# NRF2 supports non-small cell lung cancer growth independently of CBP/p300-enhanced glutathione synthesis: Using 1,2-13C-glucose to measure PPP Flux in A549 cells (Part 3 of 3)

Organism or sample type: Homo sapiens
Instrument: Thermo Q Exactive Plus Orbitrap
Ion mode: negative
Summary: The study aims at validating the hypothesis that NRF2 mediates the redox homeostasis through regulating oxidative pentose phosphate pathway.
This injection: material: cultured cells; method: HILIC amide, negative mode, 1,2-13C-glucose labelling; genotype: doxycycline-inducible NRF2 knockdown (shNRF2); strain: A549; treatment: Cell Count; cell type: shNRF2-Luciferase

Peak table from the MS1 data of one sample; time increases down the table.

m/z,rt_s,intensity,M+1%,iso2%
358.997,294,3.9e6,5,5
259.023,294,2.8e6,7,-
232.010,294,2.2e6,-,-
192.017,294,1.6e6,-,-
308.006,294,6.0e5,-,-
356.990,295,1.6e6,11,-
120.980,295,5.1e5,-,-
330.014,295,1.4e6,-,-
327.998,295,7.9e5,-,-
360.025,295,5.7e5,-,-
329.988,295,5.1e5,-,-
359.041,295,6.4e5,-,-
184.024,295,4.3e5,-,-
230.030,296,4.6e6,9,-
112.050,296,1.6e6,-,-
239.982,296,5.7e5,-,-
256.010,296,4.4e5,-,-
203.067,296,1.2e6,11,-
233.030,296,1.0e6,11,9
176.056,296,6.8e5,-,-
134.046,296,2.3e6,-,-
60.992,296,1.8e6,-,-
218.030,296,1.3e6,-,-
116.071,296,1.1e6,-,-
236.023,296,1.0e6,-,-
261.073,296,9.1e5,14,-
117.009,296,7.3e5,-,-
231.015,296,6.2e5,-,-
237.007,296,5.9e5,-,-
127.000,296,4.7e6,-,-
116.034,296,1.6e6,-,-
263.041,296,1.6e6,9,-
209.009,296,1.3e6,10,-
236.030,296,5.3e5,-,-
246.026,296,4.8e5,-,-
354.062,297,3.4e6,15,16
89.023,297,2.9e6,-,-
114.935,297,8.3e5,-,-
266.982,297,6.7e5,-,-
235.009,297,5.0e5,-,-
112.050,297,2.0e6,-,-
337.083,297,1.5e6,13,11
186.964,297,7.5e5,-,-
275.052,297,7.5e5,-,-
276.036,297,6.5e5,-,-
252.004,297,6.0e5,-,-
160.911,297,5.1e5,-,-
253.998,297,4.5e5,-,-
130.086,297,2.4e6,-,-
114.055,297,1.6e6,-,-
118.998,297,1.6e6,-,-
173.008,297,1.1e6,-,-
174.040,297,8.8e5,-,-
305.045,297,8.3e5,-,-
129.018,297,5.2e5,-,-
211.037,297,4.0e5,-,-
91.030,297,1.2e6,-,-
147.029,298,1.5e6,-,-
209.030,298,1.1e6,-,-
114.935,298,8.3e5,-,-
253.002,298,6.5e5,-,-
133.008,298,6.0e5,-,-
146.045,298,1.7e6,-,-
234.025,298,9.0e5,-,-
123.901,298,8.5e5,-,-
208.976,298,5.2e5,-,-
133.008,298,4.9e5,-,-
264.036,298,3.9e5,-,-
175.024,298,9.4e5,-,-
117.009,298,6.6e5,-,-
262.057,298,5.1e5,-,-
334.126,298,4.3e5,-,-
189.051,299,2.9e6,12,11
60.992,299,2.1e6,-,-
133.016,299,1.4e6,-,-
242.031,299,4.1e5,-,-
88.039,299,4.5e6,-,-
304.079,299,1.4e6,19,14
306.047,299,6.9e5,22,-
286.068,299,3.9e5,-,-
205.035,299,1.4e6,8,-
275.089,299,7.9e5,23,27
117.009,299,6.5e5,-,-
158.911,299,6.1e5,-,-
157.013,299,1.5e6,8,-
127.000,300,4.2e6,-,-
113.023,300,1.1e6,-,-
201.004,300,5.3e5,-,-
101.023,300,2.6e6,-,-
134.046,300,2.3e6,-,-
140.011,300,1.8e6,-,-
268.998,300,4.2e5,-,-
338.067,300,3.3e6,15,11
275.016,300,1.3e6,-,-
203.030,300,6.7e5,-,-
210.991,301,2.3e6,5,5
60.992,301,2.0e6,-,-
239.982,301,8.8e5,-,-
283.013,301,4.8e5,-,-
152.985,301,4.3e5,-,-
162.968,301,4.3e5,-,-
309.988,301,3.9e5,-,-
531.093,301,4.0e6,-,-
264.040,301,3.7e6,-,-
363.020,301,3.1e6,-,-
134.046,301,2.3e6,-,-
237.025,301,1.6e6,-,-
347.046,301,1.3e6,-,-
91.030,301,1.2e6,7,-
355.038,301,1.1e6,-,-
385.002,301,7.8e5,-,-
364.968,301,7.0e5,-,-
203.014,301,6.3e5,-,-
238.987,301,6.2e5,-,-
530.090,301,5.7e5,-,-
553.075,301,5.0e5,-,-
88.039,301,4.7e6,-,-
198.955,301,2.4e6,-,-
112.050,301,1.9e6,-,-
154.965,301,1.5e6,-,-
96.959,301,1.3e6,-,-
180.981,301,7.6e5,-,-
261.029,301,7.1e5,-,-
248.041,301,5.8e5,-,-
287.025,301,5.7e5,-,-
170.009,301,1.8e6,7,-
241.994,301,1.6e6,12,-
126.019,301,7.5e5,-,-
99.008,301,7.1e5,-,-
261.073,302,1.4e6,13,11
329.063,302,7.2e5,14,-
207.014,302,5.5e5,-,-
130.086,303,2.4e6,-,-
262.021,303,1.8e6,10,-
190.035,303,1.6e6,-,-
265.020,303,4.6e5,-,-
241.002,303,4.4e5,-,-
127.000,303,4.3e6,-,-
89.023,303,2.7e6,-,-
133.016,303,1.2e6,-,-
117.009,303,5.5e5,-,-
61.017,303,5.1e6,-,-
247.057,303,4.7e6,12,14
268.998,303,1.6e6,9,-
284.992,303,6.1e5,-,-
113.035,303,4.2e5,-,-
249.025,304,5.3e6,8,-
229.046,304,1.9e6,15,18
161.008,304,1.3e6,-,-
187.024,304,1.1e6,-,-
267.036,304,1.0e6,-,-
61.017,304,4.4e6,-,-
152.985,304,4.0e6,4,-
127.000,304,3.3e6,-,-
134.046,304,2.2e6,-,-
80.964,304,6.3e5,-,-
243.895,304,4.3e5,-,-
89.023,304,3.0e6,-,-
91.030,304,1.2e6,-,-
189.003,304,7.0e5,-,-
165.040,305,1.0e6,-,-
71.013,305,9.5e5,-,-
206.020,305,8.2e5,-,-
429.032,305,6.5e5,-,-
505.989,305,1.9e6,-,-
117.009,305,9.1e5,-,-
289.116,305,7.9e5,18,24
435.557,305,5.5e5,-,-
122.984,306,3.0e6,-,-
506.992,306,2.8e6,51,-
111.008,306,2.0e6,-,-
608.213,306,2.0e6,23,-
342.044,306,1.7e6,16,-
225.064,306,1.3e6,-,-
344.526,306,1.2e6,55,-
159.527,306,9.7e5,-,-
510.002,306,8.2e5,23,-
434.127,306,7.3e5,35,-
262.026,306,7.0e5,-,-
345.529,306,5.5e5,-,-
463.102,306,5.1e5,-,-
525.111,306,4.6e5,-,-
617.194,306,4.6e5,-,-
306.065,306,2.8e6,21,13
284.041,306,1.5e6,19,17
196.061,306,1.1e6,-,-
172.061,306,8.4e5,16,-
344.024,306,6.7e5,-,-
411.131,306,6.2e5,-,-
217.054,306,5.2e5,-,-
72.992,306,4.8e5,-,-
216.051,306,1.9e6,-,-
128.034,306,1.7e6,-,-
251.061,306,1.7e6,31,-
427.026,306,1.5e6,-,-
508.999,306,1.4e6,-,-
91.030,306,1.1e6,-,-
525.660,306,9.0e5,32,-
428.029,306,8.6e5,-,-
436.059,306,8.2e5,61,-
686.196,306,7.7e5,39,27
243.062,306,6.1e5,-,-
344.051,306,5.3e5,-,-
430.036,306,4.7e5,-,-
80.016,306,4.4e5,-,-
346.031,306,4.2e5,-,-
252.064,306,3.9e5,-,-
290.556,306,5.1e5,-,-
437.062,306,4.5e5,-,-
186.040,307,6.4e5,-,-
437.564,307,4.3e5,-,-
134.046,307,2.3e6,-,-
426.023,307,8.1e5,-,-
259.023,307,7.9e5,-,-
88.039,307,3.9e6,-,-
91.030,307,1.1e6,-,-
382.048,307,6.9e5,74,-
133.063,307,6.2e5,-,-
242.090,307,5.0e5,-,-
117.009,308,7.3e5,-,-
174.076,308,6.3e5,-,-
226.986,308,6.2e5,-,-
133.008,308,5.3e5,-,-
60.992,308,2.2e6,-,-
582.038,308,1.3e6,58,-
403.999,308,8.8e5,-,-
290.515,308,7.1e5,50,-
177.031,308,6.3e5,-,-
406.006,308,5.1e5,-,-
381.547,308,4.3e5,-,-
72.992,308,4.1e5,-,-
291.518,308,4.0e5,-,-
235.009,308,2.1e6,10,-
581.035,308,9.9e5,-,-
254.982,308,8.6e5,-,-
402.995,308,6.8e5,-,-
584.045,308,6.6e5,60,27
290.014,308,6.4e5,-,-
383.051,308,4.4e5,40,-
324.084,309,3.9e5,-,-
87.008,309,6.4e5,-,-
89.990,309,4.7e5,-,-
225.999,309,4.4e5,-,-
174.988,309,5.0e6,7,3
132.029,309,2.0e6,-,-
88.039,310,4.4e6,-,-
134.046,310,2.3e6,-,-
422.088,310,8.6e5,28,25
158.911,310,4.6e5,-,-
221.060,310,1.8e6,13,5
123.901,311,7.1e5,-,-
60.992,311,1.8e6,-,-
160.024,311,4.2e5,-,-
127.000,312,2.9e6,-,-
485.972,312,1.5e6,-,-
482.962,312,1.5e6,-,-
91.030,312,1.2e6,-,-
486.975,312,7.8e5,28,-
352.035,312,5.0e5,-,-
204.015,312,4.3e5,-,-
297.988,312,3.9e5,-,-
403.999,312,1.1e6,-,-
240.966,312,5.3e5,-,-
268.998,312,4.2e5,-,-
483.965,313,2.6e6,51,-
134.046,313,2.5e6,-,-
406.005,313,6.1e5,-,-
405.002,313,6.5e5,-,-
282.977,313,5.9e5,-,-
425.081,313,1.6e6,20,13
283.264,314,8.1e5,-,-
402.995,314,6.6e5,-,-
307.069,314,6.1e5,-,-
117.009,314,5.2e5,-,-
172.957,314,3.9e6,-,-
60.992,314,1.7e6,-,-
396.602,314,6.5e5,46,-
132.029,314,2.3e6,-,-
174.946,314,2.1e6,-,-
91.030,314,1.0e6,-,-
67.906,314,9.1e5,-,-
633.128,314,8.1e5,31,28
215.067,314,7.8e5,10,-
184.985,314,7.8e5,-,-
221.030,314,7.2e5,-,-
154.947,314,7.1e5,-,-
272.089,314,6.4e5,-,-
128.034,314,5.3e5,-,-
197.057,314,5.2e5,-,-
196.994,315,2.6e6,-,-
316.060,315,1.4e6,37,-
117.009,315,5.8e5,-,-
333.029,315,4.7e5,34,-
88.039,315,3.8e6,-,-
449.105,315,8.2e5,33,-
132.963,316,4.0e5,-,-
61.987,316,1.4e6,-,-
88.039,316,3.9e6,-,-
91.030,316,1.2e6,-,-
340.996,316,1.1e6,-,-
119.034,316,5.2e5,-,-
223.020,317,4.4e5,-,-
88.039,318,3.9e6,-,-
339.999,318,4.8e5,-,-
234.025,318,4.3e5,-,-
254.982,318,3.0e6,6,6
84.950,318,4.6e5,-,-
155.001,319,2.9e6,-,-
61.987,319,1.8e6,-,-
312.003,319,9.2e5,9,-
482.981,319,5.4e5,51,-
176.935,319,5.0e5,-,-
134.046,319,2.3e6,-,-
112.050,319,1.4e6,-,-
481.978,319,7.8e5,-,-
194.946,319,6.5e5,-,-
113.014,319,6.0e5,-,-
252.999,319,4.9e5,-,-
127.000,320,2.8e6,-,-
111.008,320,2.5e6,-,-
113.014,321,6.7e5,-,-
228.015,321,4.5e5,-,-
88.039,321,3.7e6,-,-
91.030,321,1.3e6,-,-
159.113,321,1.1e6,7,-
111.008,321,2.7e6,-,-
112.011,321,8.1e5,-,-
61.987,323,2.8e6,-,-
114.055,323,1.3e6,-,-
88.039,323,3.9e6,-,-
89.023,323,3.1e6,-,-
78.958,323,2.9e6,-,-
255.107,323,1.7e6,12,-
293.063,323,5.6e5,-,-
271.081,324,7.3e5,-,-
369.198,324,6.3e5,-,-
61.987,324,3.1e6,-,-
166.043,324,5.3e5,-,-
112.984,324,5.2e5,-,-
195.050,324,2.7e6,9,-
91.030,324,1.3e6,-,-
193.035,324,9.7e5,10,-
154.061,324,9.3e5,-,-
194.905,324,9.0e5,-,-
197.057,324,8.8e5,10,-
156.077,324,8.7e5,-,-
88.039,324,3.8e6,-,-
165.040,324,2.0e6,-,-
174.101,324,7.7e5,-,-
347.216,324,6.7e5,12,-
119.034,324,4.9e5,-,-
196.994,324,4.7e5,-,-
135.029,325,2.2e6,6,4
133.063,325,6.4e5,13,15
116.927,325,1.1e6,-,-
306.077,325,7.7e5,22,14
73.028,325,6.6e5,-,-
123.901,325,5.2e5,-,-
61.987,325,3.1e6,-,-
114.935,325,4.4e5,-,-
133.008,326,5.6e5,-,-
133.009,326,5.5e5,-,-
127.000,327,2.4e6,-,-
78.958,327,2.6e6,-,-
116.927,328,1.1e6,-,-
111.008,328,2.1e6,-,-
132.963,328,4.8e5,-,-
61.017,328,5.1e6,-,-
89.023,329,2.9e6,-,-
88.039,329,3.6e6,-,-
132.965,329,4.4e5,-,-
155.001,329,3.5e6,-,-
134.046,329,2.9e6,-,-
78.958,329,2.5e6,-,-
112.050,329,1.4e6,-,-
101.023,329,6.4e5,15,-
305.045,329,4.8e5,25,16
96.975,330,4.3e5,-,-
155.001,330,3.4e6,-,-
61.987,331,2.8e6,-,-
91.030,331,1.2e6,-,-
127.000,331,2.6e6,-,-
133.016,331,9.6e5,-,-
88.039,332,3.5e6,-,-
130.086,332,1.7e6,-,-
78.958,333,2.5e6,-,-
111.008,333,3.1e6,-,-
91.030,333,1.2e6,-,-
133.008,333,4.5e5,-,-
116.927,333,1.3e6,-,-
113.014,333,8.4e5,-,-
320.063,333,7.4e5,24,-
132.963,333,4.5e5,13,-
127.000,334,2.3e6,-,-
112.050,334,1.2e6,-,-
89.023,334,2.7e6,-,-
114.055,334,1.2e6,-,-
155.001,335,3.4e6,-,-
111.019,335,8.2e5,-,-
61.017,335,5.1e6,-,-
